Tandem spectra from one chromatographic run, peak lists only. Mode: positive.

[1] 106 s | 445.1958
# mass, rel_int
84.038, 0.39
86.089, 0.21
101.063, 0.13
102.048, 0.55
104.047, 0.12
116.064, 0.11
130.044, 0.37
142.081, 0.16
147.071, 1.00
229.156, 0.13
241.083, 0.17
258.108, 0.16
330.169, 0.26
443.253, 0.18

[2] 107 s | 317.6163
# mass, rel_int
84.020, 0.23
84.055, 0.27
102.027, 0.20
129.070, 0.43
130.018, 0.22
136.042, 1.00
142.052, 0.23
147.041, 0.17
148.026, 0.28
227.055, 0.20
244.077, 0.54
244.113, 0.15
286.107, 0.32
292.104, 0.18

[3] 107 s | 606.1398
# mass, rel_int
102.027, 0.23
140.037, 0.24
203.058, 0.72
217.035, 0.38
231.048, 0.73
243.082, 0.20
245.024, 0.83
346.054, 0.71
376.096, 0.63
447.081, 0.22
475.070, 1.00
476.075, 0.25
588.133, 0.21
606.139, 0.97

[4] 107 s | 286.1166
# mass, rel_int
84.018, 0.08
86.071, 0.35
110.041, 0.03
116.040, 1.00
117.043, 0.06
120.052, 0.05
129.072, 0.04
143.082, 0.49
144.085, 0.05
155.032, 0.05
171.071, 0.10
199.026, 0.03
217.037, 0.04
245.076, 0.04

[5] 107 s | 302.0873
# mass, rel_int
84.019, 0.26
85.005, 0.09
86.071, 0.72
102.027, 0.09
116.040, 0.29
157.097, 0.09
168.027, 0.07
188.030, 0.14
203.057, 0.25
205.049, 0.14
231.046, 0.17
235.007, 0.08
244.041, 0.08
302.089, 1.00

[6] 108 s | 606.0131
# mass, rel_int
140.007, 0.19
203.016, 0.57
216.990, 0.29
231.000, 0.67
243.032, 0.19
244.974, 0.87
345.982, 0.70
358.013, 0.18
376.016, 0.61
446.988, 0.18
474.972, 0.96
475.974, 0.20
588.009, 0.21
606.012, 1.00

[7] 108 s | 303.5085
# mass, rel_int
84.000, 0.32
86.052, 1.00
102.005, 0.24
130.004, 0.12
132.044, 0.17
135.979, 0.11
140.007, 0.25
155.016, 0.12
185.012, 0.22
192.000, 0.16
203.015, 0.57
205.010, 0.26
231.001, 0.62
244.971, 0.23

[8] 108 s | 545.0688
# mass, rel_int
86.053, 0.27
129.990, 0.08
147.010, 0.16
159.007, 0.06
186.990, 0.09
244.026, 1.00
245.028, 0.13
247.024, 0.10
300.029, 0.19
345.032, 0.04
357.064, 0.04
399.061, 0.05
543.057, 0.11
545.061, 0.04

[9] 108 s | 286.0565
# mass, rel_int
84.000, 0.11
86.053, 0.33
110.018, 0.09
112.982, 0.09
116.016, 1.00
117.017, 0.07
120.026, 0.06
143.053, 0.85
144.050, 0.06
154.999, 0.16
160.991, 0.06
171.045, 0.10
206.964, 0.08
218.007, 0.16

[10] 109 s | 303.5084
# mass, rel_int
84.001, 0.51
84.036, 0.10
86.053, 1.00
102.004, 0.13
132.043, 0.18
140.010, 0.17
158.014, 0.09
167.992, 0.10
185.014, 0.10
192.002, 0.14
203.015, 0.56
205.011, 0.21
231.001, 0.37
244.971, 0.10

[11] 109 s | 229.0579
# mass, rel_int
74.934, 0.03
82.021, 0.04
86.054, 0.13
116.012, 0.05
116.984, 0.04
157.953, 0.03
159.037, 0.03
181.014, 0.04
183.070, 0.11
185.980, 0.03
194.047, 0.02
211.947, 0.11
224.970, 0.02
229.057, 1.00

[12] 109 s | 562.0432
# mass, rel_int
86.053, 0.74
173.054, 0.62
187.063, 0.28
197.045, 0.45
201.040, 0.21
215.011, 0.37
215.048, 0.51
248.970, 0.35
296.075, 0.92
314.075, 0.16
347.998, 0.68
429.058, 0.34
449.006, 0.26
562.043, 1.00

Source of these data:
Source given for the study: Homo sapiens
Instrument: maXis
Method: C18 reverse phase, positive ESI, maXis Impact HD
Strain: Enterococcus faecalis R712
Medium: tryptic soy broth
Setting: aerobic
Material: culture supernatant
Extract: SPE, 100% methanol elution
Data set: HMP cultures full set
